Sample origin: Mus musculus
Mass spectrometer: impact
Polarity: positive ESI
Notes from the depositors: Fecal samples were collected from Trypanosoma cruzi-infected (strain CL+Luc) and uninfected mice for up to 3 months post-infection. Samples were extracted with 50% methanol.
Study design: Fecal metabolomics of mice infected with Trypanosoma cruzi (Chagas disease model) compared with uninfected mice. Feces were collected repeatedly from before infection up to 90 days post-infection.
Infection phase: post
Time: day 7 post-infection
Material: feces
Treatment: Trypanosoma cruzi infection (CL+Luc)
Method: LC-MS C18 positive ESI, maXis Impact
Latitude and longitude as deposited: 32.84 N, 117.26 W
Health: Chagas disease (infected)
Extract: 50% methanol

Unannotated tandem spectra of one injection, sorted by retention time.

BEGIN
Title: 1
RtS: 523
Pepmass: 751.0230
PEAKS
    175.1368(100)
    117.0957(100)
    747.8194(91)
    389.2490(60)
    747.4835(51)
    748.4894(47)
    103.0438(43)
    233.1782(42)
    447.2969(42)
    186.1285(40)
    607.3715(40)
    505.3360(39)
    157.1101(37)
    157.1241(36)
    433.2442(36)
    748.1523(33)
    723.4564(33)
    549.3298(32)
    491.2851(32)
    665.4048(31)
    215.1511(29)
    375.2064(28)
    99.0851(26)
    371.2437(26)
    621.4191(25)
    313.1992(22)
    563.3817(22)
    115.0792(22)
    108.0901(18)
    331.2149(18)
    87.0524(18)
    550.3317(18)
    176.1413(17)
    679.4574(17)
    390.2520(16)
    724.4501(16)
END

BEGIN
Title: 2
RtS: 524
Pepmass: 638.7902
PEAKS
    117.0954(100)
    175.1374(78)
    447.2970(62)
    133.0905(54)
    233.1772(47)
    389.2534(43)
    177.1182(37)
    115.0809(31)
    157.1254(31)
    505.3334(30)
    99.0851(30)
    87.0493(30)
    89.0657(28)
    331.2097(27)
    313.2017(24)
    597.3501(23)
    621.4229(23)
    563.3777(20)
    393.2112(19)
    593.3934(18)
    144.0849(18)
    513.8193(16)
    255.1584(15)
    484.2909(14)
    448.2927(14)
    635.4060(14)
    611.3321(14)
    487.3329(14)
    210.1253(14)
    481.2611(14)
    108.0899(13)
    371.2458(13)
    437.2392(13)
END

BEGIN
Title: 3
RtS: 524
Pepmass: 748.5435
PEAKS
    745.1810(100)
    745.5178(66)
    744.8442(50)
    117.0950(39)
    175.1371(39)
    745.8508(21)
    447.2976(16)
    103.0450(16)
    723.4545(15)
    233.1778(14)
    389.2505(14)
    433.2394(13)
    157.1260(13)
    688.4534(13)
    137.1107(12)
    549.3296(11)
    746.1862(11)
    99.0857(11)
    491.2863(10)
    186.1304(10)
    385.2299(9)
    505.3319(9)
    607.3686(9)
    108.0917(8)
    157.1088(8)
    375.1956(8)
    115.0795(7)
    161.0869(7)
    665.4119(7)
    666.4086(7)
    291.2256(7)
    81.0352(7)
    621.4048(6)
    563.3688(6)
    724.4608(6)
    746.5148(6)
END

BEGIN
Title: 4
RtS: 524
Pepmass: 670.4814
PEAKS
    447.2950(100)
    389.2526(99)
    117.0955(88)
    175.1373(76)
    505.3384(65)
    563.3737(58)
    621.4214(48)
    157.1073(37)
    233.1784(36)
    331.2088(34)
    313.2028(34)
    157.1256(30)
    186.1287(30)
    99.0849(27)
    448.2944(26)
    115.0798(24)
    564.3952(22)
    371.2422(21)
    506.3442(20)
    668.0760(19)
    429.2840(16)
    215.1493(14)
    619.4118(14)
    108.0925(14)
    390.2579(14)
    177.1192(13)
    622.4234(13)
    668.7532(13)
    255.1575(13)
    668.4026(12)
    133.0899(12)
    610.0760(12)
    87.0492(12)
END

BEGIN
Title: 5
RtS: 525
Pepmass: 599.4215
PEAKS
    117.0952(100)
    389.2527(67)
    175.1367(54)
    447.3010(49)
    596.3915(47)
    596.0634(42)
    505.3321(39)
    313.2006(31)
    331.2118(29)
    595.3323(29)
    233.1793(29)
    371.2415(28)
    115.0799(27)
    103.0431(27)
    99.0850(25)
    597.0630(25)
    596.7452(23)
    429.2856(23)
    563.3798(22)
    363.1665(21)
    479.2477(20)
    541.3346(20)
    157.1267(19)
    133.0906(19)
    512.3188(19)
    421.2061(19)
    291.2210(18)
    503.3246(17)
    108.0917(17)
    255.1610(16)
    445.2801(16)
    157.1100(16)
    483.3001(15)
    537.2860(15)
    454.2621(14)
    81.0365(14)
END

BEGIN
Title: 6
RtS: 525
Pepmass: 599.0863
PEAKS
    117.0955(100)
    175.1375(83)
    389.2549(77)
    447.2959(63)
    596.0644(61)
    596.3936(60)
    363.1672(43)
    505.3315(42)
    233.1789(41)
    596.7247(40)
    313.2067(35)
    595.3326(34)
    103.0432(33)
    563.3715(32)
    157.1278(31)
    371.2505(31)
    99.0847(30)
    87.0489(29)
    177.1163(28)
    421.2050(28)
    115.0788(26)
    89.0663(23)
    537.2859(23)
    479.2516(20)
    331.2097(19)
    390.2566(19)
    133.0943(18)
    483.7915(18)
    367.2043(17)
    389.2180(17)
    81.0364(16)
    202.1056(16)
    454.2683(16)
    512.3094(15)
    445.2795(15)
    396.2263(14)
END

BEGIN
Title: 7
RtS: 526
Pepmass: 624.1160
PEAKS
    622.0305(100)
    117.0963(16)
    540.0052(10)
    389.2533(9)
    175.1377(9)
    87.0496(8)
    447.2950(8)
    313.2011(8)
    233.1778(7)
    133.0913(7)
    563.3783(7)
    89.0643(6)
    157.1276(6)
    611.3590(6)
    505.3364(5)
    437.2357(5)
    621.4147(5)
    99.0856(5)
    103.0442(5)
    177.1169(5)
    433.2729(4)
    553.3226(4)
    115.0805(4)
    491.3119(4)
    477.9865(4)
    144.0809(3)
    331.2127(3)
    495.2798(3)
    166.0964(3)
    622.4206(3)
    393.2075(3)
    558.0150(3)
    462.2838(3)
END

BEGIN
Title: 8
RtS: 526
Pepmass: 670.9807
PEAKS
    175.1373(100)
    117.0954(99)
    447.2921(82)
    389.2527(82)
    563.3796(59)
    505.3376(57)
    621.4172(47)
    331.2123(43)
    313.2012(39)
    669.4406(38)
    115.0808(37)
    157.1082(34)
    157.1265(33)
    233.1770(29)
    99.0855(22)
    133.0909(21)
    186.1304(20)
    614.7497(17)
    564.3951(17)
    448.2992(16)
    87.0504(15)
    371.2390(15)
    429.2865(15)
    215.1533(15)
    390.2494(15)
    332.2147(14)
    255.1593(14)
    438.2927(14)
    176.1376(13)
    668.0610(13)
    177.1171(12)
    545.3735(12)
    506.3401(12)
    622.4250(12)
    667.7425(12)
    668.3995(12)
END

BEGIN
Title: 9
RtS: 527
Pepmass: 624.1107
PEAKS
    622.0290(100)
    117.0952(20)
    175.1371(14)
    389.2526(14)
    447.2960(14)
    133.0908(12)
    505.3397(12)
    611.3616(10)
    540.0104(10)
    115.0802(9)
    331.2120(8)
    621.4257(8)
    437.2406(7)
    563.3777(7)
    177.1156(7)
    87.0505(7)
    371.2433(7)
    89.0648(7)
    313.2008(6)
    99.0855(6)
    186.1271(6)
    553.3200(6)
    233.1792(5)
    491.3039(5)
    558.0258(5)
    448.2967(5)
    475.9980(4)
    144.0821(4)
    375.2241(4)
    549.3439(4)
    429.2831(4)
    477.9931(4)
    157.1082(4)
    495.2753(3)
    520.3279(3)
    157.1258(3)
END

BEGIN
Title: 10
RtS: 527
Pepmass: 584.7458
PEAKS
    117.0951(100)
    389.2526(89)
    447.2943(85)
    582.3725(71)
    581.3804(62)
    175.1375(55)
    331.2151(45)
    377.1819(42)
    582.8722(41)
    581.7197(39)
    432.2594(39)
    99.0856(38)
    233.1777(37)
    563.3785(37)
    551.3056(36)
    371.2408(35)
    313.2015(32)
    505.3345(31)
    115.0792(30)
    448.2996(30)
    435.2284(29)
    582.0530(28)
    87.0498(28)
    493.2638(26)
    299.1417(24)
    157.1069(22)
    403.2323(21)
    294.1175(21)
    429.2859(21)
    103.0432(21)
    490.3001(20)
    186.1297(20)
    432.7589(19)
    519.3125(19)
END

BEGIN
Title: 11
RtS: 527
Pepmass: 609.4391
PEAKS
    117.0956(100)
    175.1371(85)
    447.2937(64)
    133.0903(57)
    233.1775(51)
    389.2519(50)
    393.2125(50)
    505.3299(48)
    115.0811(45)
    157.1271(44)
    371.2435(38)
    99.0850(35)
    331.2108(33)
    563.3771(30)
    509.2996(28)
    567.3291(27)
    390.2546(27)
    87.0498(26)
    448.2993(25)
    177.1181(24)
    89.0643(22)
    157.1082(22)
    545.3664(21)
    313.2043(20)
    186.1281(20)
    176.1393(19)
    451.2538(18)
    108.0897(18)
    491.3168(17)
END

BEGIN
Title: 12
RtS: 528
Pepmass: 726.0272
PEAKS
    117.0955(100)
    175.1371(80)
    233.1779(52)
    115.0790(32)
    389.2174(26)
    108.0899(25)
    99.0847(24)
    157.1257(23)
    447.2928(23)
    679.4239(22)
    621.3801(22)
    447.2576(22)
    87.0493(20)
    389.2561(18)
    137.1121(18)
    505.3332(17)
    133.0907(16)
    505.3114(16)
    563.3700(15)
    117.0593(15)
    291.2188(15)
    371.2437(15)
    563.3416(14)
    331.2114(14)
    157.1071(13)
    621.4217(12)
    699.4822(12)
    186.1312(10)
    197.1184(10)
    722.4957(9)
    101.1002(9)
    622.4221(8)
    680.4568(8)
    313.2018(8)
    723.4645(8)
    166.1320(8)
END

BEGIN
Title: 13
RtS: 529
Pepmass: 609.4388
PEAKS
    117.0959(100)
    175.1376(77)
    447.2934(73)
    389.2554(63)
    505.3344(63)
    133.0900(44)
    567.3346(42)
    393.2109(40)
    157.1258(33)
    115.0799(32)
    371.2369(31)
    89.0663(31)
    331.2106(29)
    87.0494(27)
    233.1788(27)
    313.1992(26)
    99.0852(23)
    108.0910(23)
    448.2999(22)
    498.3109(20)
    563.3817(19)
    451.2555(18)
    469.7946(18)
    440.7734(17)
    440.2644(17)
    103.0438(16)
    177.1168(16)
    411.2526(15)
    387.2378(14)
    81.0370(14)
    509.2912(13)
END

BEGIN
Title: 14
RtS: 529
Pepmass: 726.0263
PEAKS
    117.0955(100)
    175.1373(84)
    157.1256(58)
    233.1765(55)
    99.0854(50)
    115.0790(49)
    447.2986(34)
    563.3395(33)
    389.2528(30)
    87.0490(27)
    133.0904(25)
    108.0911(24)
    621.3804(24)
    679.4384(21)
    722.5007(20)
    175.1023(20)
    117.0590(19)
    186.1273(19)
    447.2538(18)
    505.3147(16)
    291.2206(14)
    389.2194(14)
    371.2457(14)
    244.1691(13)
    166.1305(13)
    215.1485(12)
    233.1379(12)
    680.4593(11)
    723.4644(11)
    724.1216(10)
    79.0691(9)
    137.1118(9)
    331.1783(9)
    674.1104(9)
    674.4551(9)
    101.0946(9)
END

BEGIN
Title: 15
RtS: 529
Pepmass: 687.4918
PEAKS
    117.0953(100)
    133.0911(65)
    175.1366(54)
    177.1149(42)
    115.0798(36)
    157.1266(33)
    99.0870(32)
    233.1779(31)
    144.0832(29)
    435.2581(20)
    563.3759(19)
    681.4412(18)
    447.2881(17)
    393.2080(17)
    629.7614(17)
    625.3779(17)
    683.4240(16)
    389.2506(15)
    579.3730(15)
    89.0638(15)
    421.2437(15)
    166.0952(15)
    684.4324(15)
    498.3168(14)
    433.2702(14)
    637.4056(14)
    463.2884(14)
    377.2153(13)
    449.2726(13)
    405.2493(13)
    593.3967(13)
    391.2339(13)
    551.3439(13)
    371.2444(13)
    623.3939(13)
    454.2935(12)
END

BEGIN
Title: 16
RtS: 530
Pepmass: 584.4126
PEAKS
    299.1419(100)
    581.7186(69)
    581.3831(67)
    582.0515(48)
    175.1374(24)
    582.3683(23)
    300.1432(21)
    115.0801(18)
    87.0490(17)
    117.0959(16)
    389.2520(15)
    582.8692(15)
    157.1270(14)
    233.1800(13)
    447.2913(13)
    505.3352(12)
    465.2679(12)
    523.3085(10)
    313.2026(10)
    133.0903(9)
    99.0843(8)
    108.0924(7)
    103.0440(7)
    79.0724(7)
    177.1157(7)
    319.1369(6)
    435.2236(6)
    371.2441(6)
    291.2193(6)
    349.1857(5)
    184.8948(5)
    331.2115(5)
    377.1810(5)
    563.3799(5)
END

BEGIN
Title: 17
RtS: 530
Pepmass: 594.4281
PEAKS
    117.0960(100)
    389.2515(100)
    447.2914(88)
    175.1381(83)
    505.3342(70)
    233.1798(59)
    407.2279(53)
    563.3742(51)
    581.3498(50)
    349.1854(49)
    177.1156(47)
    133.0915(43)
    157.1280(43)
    115.0798(40)
    89.0653(40)
    313.2012(36)
    331.2094(36)
    523.3116(33)
    99.0854(31)
    371.2354(31)
    144.0824(27)
    157.1098(27)
    87.0497(27)
    564.3831(25)
    506.3365(21)
    59.0544(20)
    534.3392(19)
    503.3215(18)
END

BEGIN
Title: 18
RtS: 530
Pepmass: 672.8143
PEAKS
    670.4577(100)
    670.9603(61)
    117.0963(36)
    175.1372(34)
    669.4498(30)
    669.9464(26)
    133.0911(24)
    89.0650(23)
    157.1270(17)
    87.0492(17)
    115.0807(15)
    177.1169(15)
    233.1762(13)
    447.2871(13)
    99.0839(12)
    505.3340(11)
    614.7517(11)
    639.3991(10)
    491.3072(9)
    389.2505(8)
    405.2521(8)
    651.4305(8)
    563.3664(8)
    349.1810(8)
    535.3454(8)
    377.2187(7)
    523.3074(7)
    313.1989(7)
    625.3792(7)
    435.2554(7)
    655.3450(7)
    623.3932(7)
    637.4181(7)
END

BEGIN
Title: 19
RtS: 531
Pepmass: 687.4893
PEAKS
    117.0950(100)
    133.0901(75)
    177.1152(44)
    175.1373(44)
    447.2925(33)
    99.0866(31)
    233.1776(30)
    157.1270(29)
    87.0500(27)
    144.0817(26)
    389.2529(23)
    115.0798(23)
    563.3794(23)
    89.0652(22)
    685.4236(20)
    679.4567(19)
    629.7577(19)
    629.4218(18)
    393.2102(17)
    630.0898(16)
    623.3984(16)
    593.3768(15)
    621.4141(15)
    681.4434(14)
    491.3134(14)
    477.2961(13)
    291.2154(13)
    186.1284(13)
    451.2607(13)
    684.1101(13)
    505.3450(13)
    371.2387(12)
    377.2133(12)
    651.4250(12)
    680.0848(12)
    509.3019(12)
END

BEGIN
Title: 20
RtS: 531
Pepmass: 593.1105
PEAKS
    447.2909(100)
    117.0954(98)
    389.2512(92)
    175.1382(78)
    505.3314(63)
    233.1778(56)
    407.2240(51)
    349.1880(44)
    115.0799(44)
    313.2038(41)
    133.0910(40)
    563.3705(38)
    581.3522(36)
    89.0652(35)
    523.3098(34)
    590.7084(33)
    177.1163(32)
    371.2457(30)
    331.2140(29)
    476.3010(29)
    157.1254(29)
    186.1306(27)
    465.2677(25)
    255.1656(24)
    506.3328(23)
    429.2798(22)
    108.0927(19)
    99.0846(19)
    390.2539(19)
    591.3706(19)
    360.7166(17)
    433.2744(17)
END

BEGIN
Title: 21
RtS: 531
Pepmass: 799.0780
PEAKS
    117.0962(100)
    175.1370(81)
    233.1779(45)
    157.1263(43)
    447.2961(33)
    767.4770(32)
    186.1279(32)
    389.2537(29)
    505.3379(27)
    99.0851(27)
    796.5206(25)
    709.4406(23)
    593.3529(23)
    313.1983(22)
    115.0808(21)
    291.2197(17)
    103.0421(17)
    419.2267(17)
    87.0481(17)
    361.1865(16)
    172.0976(16)
    215.1528(15)
    651.3946(15)
    535.3139(14)
    563.3770(14)
    159.1414(14)
    101.1008(14)
    621.4253(13)
    137.1117(12)
    477.2758(12)
    331.2144(12)
    795.5383(12)
    652.3895(11)
    768.4724(11)
    108.0891(11)
    205.1094(10)
END

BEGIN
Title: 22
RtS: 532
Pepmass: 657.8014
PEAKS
    117.0951(100)
    175.1360(68)
    133.0898(53)
    157.1259(40)
    233.1777(37)
    99.0859(35)
    447.2973(34)
    115.0802(34)
    177.1149(32)
    389.2514(29)
    89.0649(29)
    87.0486(27)
    333.1938(22)
    405.2479(20)
    655.4290(20)
    313.2010(20)
    621.4183(19)
    144.0813(18)
    563.3798(18)
    505.3317(18)
    363.2019(16)
    391.2325(16)
    654.7629(15)
    419.2618(15)
    651.4255(15)
    349.1850(15)
    637.4146(15)
    551.3419(14)
    493.3031(14)
    151.0936(14)
    477.3030(14)
    377.2139(14)
    600.0739(14)
    625.3813(14)
    407.2273(13)
END

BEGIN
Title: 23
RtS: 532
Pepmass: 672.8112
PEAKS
    670.4586(100)
    670.9595(75)
    117.0950(49)
    175.1368(42)
    133.0906(33)
    669.4388(26)
    669.9530(25)
    447.2907(23)
    99.0866(19)
    177.1180(18)
    233.1798(17)
    505.3418(17)
    87.0488(17)
    89.0650(15)
    389.2499(15)
    157.1256(15)
    614.7474(13)
    115.0797(12)
    433.2579(12)
    669.7812(12)
    291.2197(11)
    593.3709(11)
    565.3600(11)
    563.3755(10)
    166.0938(10)
    621.4180(10)
    615.0804(10)
    210.0460(10)
    419.2683(9)
    255.1587(9)
    623.4093(9)
    625.3707(9)
    509.2924(9)
    476.2972(9)
    479.2829(8)
    313.2064(8)
END

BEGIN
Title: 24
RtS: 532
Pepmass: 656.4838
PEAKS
    117.0956(100)
    133.0900(76)
    175.1371(71)
    115.0793(48)
    99.0856(47)
    177.1162(46)
    447.2915(45)
    87.0490(40)
    89.0654(35)
    233.1786(35)
    108.0897(33)
    389.2484(33)
    653.4070(30)
    157.1259(30)
    505.3347(25)
    363.2016(22)
    463.2873(21)
    593.3870(20)
    609.3865(19)
    654.4197(19)
    403.2512(19)
    291.2212(19)
    600.0722(19)
    137.1116(17)
    491.3243(17)
    477.3079(16)
    432.2662(16)
    579.3715(16)
END

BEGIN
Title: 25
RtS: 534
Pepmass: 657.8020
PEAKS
    117.0959(100)
    175.1371(70)
    133.0910(53)
    177.1163(41)
    99.0857(37)
    157.1269(35)
    563.3730(32)
    447.2919(31)
    505.3332(30)
    115.0795(29)
    389.2518(28)
    89.0644(23)
    233.1792(23)
    144.0814(22)
    419.2648(19)
    609.3848(18)
    87.0487(17)
    433.2706(17)
    477.2929(15)
    291.2189(15)
    621.4202(15)
    349.1785(14)
    651.4238(14)
    655.4371(14)
    361.2230(14)
    331.2083(14)
    405.2484(14)
    539.2998(14)
    549.3627(13)
    655.4034(13)
    611.3470(13)
END

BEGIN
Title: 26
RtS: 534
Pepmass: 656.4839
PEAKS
    117.0959(100)
    175.1360(50)
    99.0852(48)
    133.0909(43)
    157.1276(36)
    115.0809(30)
    389.2510(30)
    233.1772(30)
    87.0498(27)
    177.1167(25)
    563.3781(23)
    447.2931(22)
    654.4182(22)
    89.0653(22)
    653.4062(21)
    505.3385(18)
    607.3994(17)
    493.3012(14)
    477.3097(13)
    597.3403(13)
    437.2339(13)
    186.1292(12)
    440.2757(12)
    539.3003(12)
    118.1005(12)
    157.1086(11)
    491.3141(11)
    103.0442(11)
    463.2874(11)
END

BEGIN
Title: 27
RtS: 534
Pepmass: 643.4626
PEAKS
    117.0961(100)
    133.0899(58)
    175.1369(56)
    157.1265(43)
    115.0795(38)
    233.1788(36)
    389.2532(35)
    108.0921(31)
    447.2924(30)
    87.0508(29)
    99.0860(29)
    89.0642(27)
    419.2654(25)
    177.1158(24)
    505.3380(23)
    405.2507(22)
    563.3785(20)
    377.2140(19)
    640.4135(18)
    639.3953(18)
    477.3011(17)
    579.3672(17)
    621.4195(16)
    623.3926(16)
    429.2802(16)
    637.4124(16)
    493.2998(15)
    363.2056(14)
    509.2622(14)
    361.2230(14)
    565.3613(14)
    421.2449(14)
END

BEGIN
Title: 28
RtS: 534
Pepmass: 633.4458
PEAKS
    630.4166(100)
    630.0804(89)
    117.0960(52)
    630.7514(49)
    175.1360(44)
    133.0906(29)
    447.2963(27)
    631.0803(26)
    505.3342(24)
    389.2519(23)
    407.1898(19)
    99.0862(19)
    631.4099(16)
    563.3759(15)
    177.1163(15)
    87.0491(15)
    465.2299(14)
    89.0665(12)
    331.2082(12)
    621.4174(12)
    103.0441(12)
    108.0914(12)
    115.0795(11)
    233.1786(11)
    581.3101(11)
    313.2018(10)
    621.3832(10)
    429.2837(10)
    447.7614(9)
    157.1248(9)
    173.0830(9)
    491.2808(8)
    451.2201(8)
    389.2143(8)
    523.2810(8)
    371.2381(8)
END

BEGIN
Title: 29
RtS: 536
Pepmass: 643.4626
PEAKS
    117.0952(100)
    447.2956(48)
    175.1355(42)
    233.1794(41)
    133.0890(40)
    389.2541(40)
    89.0641(39)
    99.0860(37)
    157.1293(36)
    115.0809(34)
    505.3308(32)
    563.3790(32)
    177.1166(25)
    437.2335(23)
    313.2016(21)
    87.0504(20)
    621.4151(20)
    371.2422(19)
    433.2683(18)
    491.3218(17)
    419.2609(17)
    535.3456(16)
    549.3524(16)
    255.1550(15)
    641.4284(15)
    506.3393(14)
    103.0445(14)
    363.1951(14)
    607.3970(13)
    625.3406(13)
    391.2352(13)
    449.2767(13)
    101.1007(13)
    640.4089(13)
    581.3524(13)
END

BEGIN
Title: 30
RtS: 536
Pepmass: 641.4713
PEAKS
    117.0954(100)
    133.0914(58)
    175.1371(55)
    157.1261(44)
    115.0799(43)
    505.3385(43)
    447.2938(42)
    639.4028(41)
    233.1806(39)
    177.1159(39)
    389.2534(37)
    563.3819(36)
    87.0493(29)
    621.4208(27)
    99.0860(24)
    433.2739(23)
    639.7433(22)
    89.0654(21)
    639.6621(21)
    103.0444(21)
    188.1100(18)
    108.0919(18)
    553.3160(18)
    144.0806(17)
    448.2964(17)
    611.3599(17)
    549.3573(17)
    491.3093(17)
    371.2389(16)
    477.2998(15)
    313.2057(15)
    255.1623(15)
    377.2180(15)
    535.3434(14)
    607.4059(13)
END

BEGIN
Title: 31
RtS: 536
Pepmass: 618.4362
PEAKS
    615.4047(100)
    615.7429(78)
    117.0960(75)
    447.2941(67)
    175.1359(61)
    616.0721(54)
    389.2516(51)
    133.0910(38)
    505.3310(34)
    363.1632(27)
    563.3793(27)
    313.2018(25)
    616.3978(24)
    479.2514(24)
    103.0437(24)
    233.1764(24)
    157.1265(22)
    421.2077(22)
    595.3352(21)
    454.2705(20)
    87.0491(19)
    99.0853(18)
    115.0811(18)
    186.1258(16)
    371.2419(15)
    540.0071(15)
    197.1190(15)
    331.2178(14)
    390.2605(14)
    483.2875(14)
    396.2280(14)
    483.7953(13)
    616.7440(13)
END

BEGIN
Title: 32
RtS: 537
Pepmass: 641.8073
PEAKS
    117.0955(100)
    175.1381(89)
    447.2941(76)
    233.1772(55)
    563.3755(52)
    505.3339(52)
    99.0857(46)
    389.2526(43)
    611.3600(42)
    157.1259(42)
    639.4088(41)
    177.1158(41)
    133.0905(39)
    115.0791(38)
    87.0497(38)
    331.2084(37)
    313.2007(34)
    371.2449(33)
    433.2720(32)
    549.3458(31)
    639.7445(31)
    437.2353(31)
    553.3250(30)
    448.2988(27)
    621.4182(27)
    639.6580(25)
    89.0637(23)
    640.0861(23)
    564.3812(22)
    638.7141(19)
    393.2102(19)
    157.1065(19)
    520.3196(19)
    176.1415(18)
    462.2842(18)
    491.3284(17)
END

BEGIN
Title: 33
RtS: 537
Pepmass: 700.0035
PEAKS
    175.1366(100)
    117.0955(97)
    447.2931(85)
    698.4550(83)
    505.3347(76)
    389.2536(73)
    698.1125(67)
    563.3759(58)
    621.4209(51)
    679.4588(45)
    233.1784(44)
    157.1079(39)
    99.0848(38)
    133.0905(36)
    331.2125(33)
    186.1285(32)
    115.0795(31)
    157.1254(28)
    313.2008(27)
    448.2946(22)
    506.3441(22)
    89.0648(20)
    177.1171(20)
    371.2389(17)
    87.0487(16)
    680.4655(15)
    564.3801(15)
    622.4223(14)
    644.7537(14)
    507.3344(14)
    108.0901(12)
    255.1613(12)
    390.2555(12)
    429.2883(11)
    645.4406(11)
    503.3184(10)
END

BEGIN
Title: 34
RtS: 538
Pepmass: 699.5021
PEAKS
    117.0954(100)
    175.1364(74)
    447.2955(67)
    389.2518(65)
    505.3348(65)
    563.3766(48)
    233.1779(41)
    621.4177(36)
    115.0804(32)
    99.0850(31)
    133.0901(30)
    679.4599(27)
    186.1273(27)
    506.3399(25)
    313.1996(25)
    157.1252(24)
    371.2440(23)
    87.0506(22)
    157.1085(21)
    622.4261(21)
    177.1169(19)
    89.0652(19)
    331.2104(19)
    680.4695(16)
    81.0376(15)
    564.3833(14)
    390.2586(13)
    503.3238(13)
    429.2882(13)
    445.2774(12)
    448.2974(10)
    291.2208(10)
    197.1194(10)
    108.0918(10)
    645.0928(10)
    176.1397(9)
END

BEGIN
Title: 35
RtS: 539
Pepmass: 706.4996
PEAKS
    117.0959(100)
    133.0901(84)
    175.1378(64)
    99.0845(46)
    177.1169(45)
    115.0802(44)
    89.0652(40)
    157.1256(36)
    87.0507(29)
    233.1771(28)
    447.2950(27)
    435.2660(22)
    637.4073(21)
    144.0822(20)
    609.3849(20)
    449.2730(20)
    654.4395(19)
    419.2634(19)
    349.1888(19)
    563.3744(19)
    391.2335(18)
    432.2780(17)
    595.3673(17)
    437.2326(17)
    703.4589(17)
    505.3324(16)
    389.2514(16)
    669.4041(16)
    623.3966(16)
    421.2442(16)
    667.4248(16)
    621.4237(15)
    108.0900(15)
END

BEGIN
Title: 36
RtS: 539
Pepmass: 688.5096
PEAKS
    117.0963(100)
    175.1368(73)
    133.0903(51)
    233.1780(45)
    99.0870(43)
    389.2538(41)
    447.2927(37)
    157.1265(32)
    115.0800(30)
    87.0500(30)
    505.3370(26)
    89.0653(22)
    621.4194(21)
    177.1182(19)
    563.3754(18)
    371.2381(17)
    679.4614(17)
    331.2113(16)
    108.0908(15)
    313.2022(14)
    435.2579(12)
    144.0826(12)
    523.3076(11)
    623.4089(11)
    681.4496(11)
    421.2422(10)
    309.2317(10)
    118.0964(10)
    305.1545(10)
    493.2948(10)
    537.3278(10)
    685.4189(9)
    405.2475(9)
    680.4548(9)
    419.2637(9)
    506.3414(9)
END

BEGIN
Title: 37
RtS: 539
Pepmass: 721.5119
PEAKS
    117.0957(100)
    175.1377(67)
    133.0913(53)
    87.0489(37)
    177.1164(36)
    233.1746(29)
    99.0849(26)
    718.4825(24)
    115.0798(22)
    157.1262(22)
    89.0657(21)
    389.2492(18)
    663.4437(15)
    718.2291(15)
    663.7836(15)
    108.0904(14)
    637.4205(13)
    186.1304(13)
    447.2935(13)
    505.3344(12)
    375.2236(12)
    711.4523(12)
    437.2370(12)
    683.4133(12)
    319.1722(11)
    419.2620(11)
    563.3752(11)
    664.1126(11)
    697.4376(11)
    195.1133(10)
    411.2545(10)
    144.0779(10)
    221.1428(10)
    491.3156(10)
    719.7858(10)
    579.3657(10)
END

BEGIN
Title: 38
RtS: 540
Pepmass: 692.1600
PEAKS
    117.0955(100)
    175.1374(65)
    133.0903(33)
    115.0800(33)
    233.1786(32)
    99.0854(30)
    505.3368(28)
    177.1153(27)
    87.0488(26)
    157.1259(26)
    447.2928(24)
    563.3758(23)
    389.2534(20)
    89.0645(19)
    623.3967(17)
    651.4269(16)
    621.4253(16)
    634.4250(15)
    108.0908(14)
    688.7825(14)
    313.1993(14)
    144.0821(14)
    667.4291(14)
    689.4489(14)
    653.4052(13)
    551.3372(13)
    463.2887(12)
    507.3128(12)
    679.4566(12)
    683.4168(12)
    363.2056(11)
    565.3539(11)
    581.3470(11)
    371.2444(11)
    688.4442(10)
    391.2301(10)
END

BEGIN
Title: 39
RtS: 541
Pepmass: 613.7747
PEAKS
    117.0950(100)
    447.2943(100)
    355.0728(85)
    389.2506(80)
    175.1371(80)
    505.3358(62)
    356.0742(56)
    133.0895(46)
    611.3949(45)
    285.0125(43)
    407.2281(41)
    99.0849(39)
    563.3784(38)
    177.1154(37)
    313.2017(37)
    581.3538(36)
    357.0724(35)
    349.1852(34)
    115.0796(34)
    233.1771(34)
    418.2555(33)
    89.0662(32)
    331.2141(31)
    87.0497(31)
    371.1046(29)
    223.0675(28)
    506.3380(26)
    523.3100(22)
    299.0665(21)
    371.2487(21)
    359.0321(21)
    534.3385(21)
    166.0955(20)
    73.0534(20)
    360.2133(19)
    433.2792(19)
END

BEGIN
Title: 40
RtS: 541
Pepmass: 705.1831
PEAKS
    117.0962(100)
    175.1377(83)
    133.0913(61)
    233.1776(58)
    157.1256(48)
    89.0646(48)
    177.1157(46)
    99.0862(44)
    115.0809(40)
    87.0489(34)
    389.2495(32)
    703.1183(31)
    505.3350(28)
    702.7806(26)
    649.1132(25)
    579.3745(23)
    703.4497(22)
    621.4138(21)
    477.3100(20)
    447.2862(19)
    681.4476(19)
    319.1762(18)
    391.2308(18)
    702.4261(18)
    166.0956(18)
    667.4250(17)
    639.4005(17)
    481.2688(16)
    144.0802(16)
    151.0898(15)
    419.2610(15)
    697.4326(15)
    363.1952(15)
    563.3551(14)
    221.1425(14)
    469.2956(14)
END
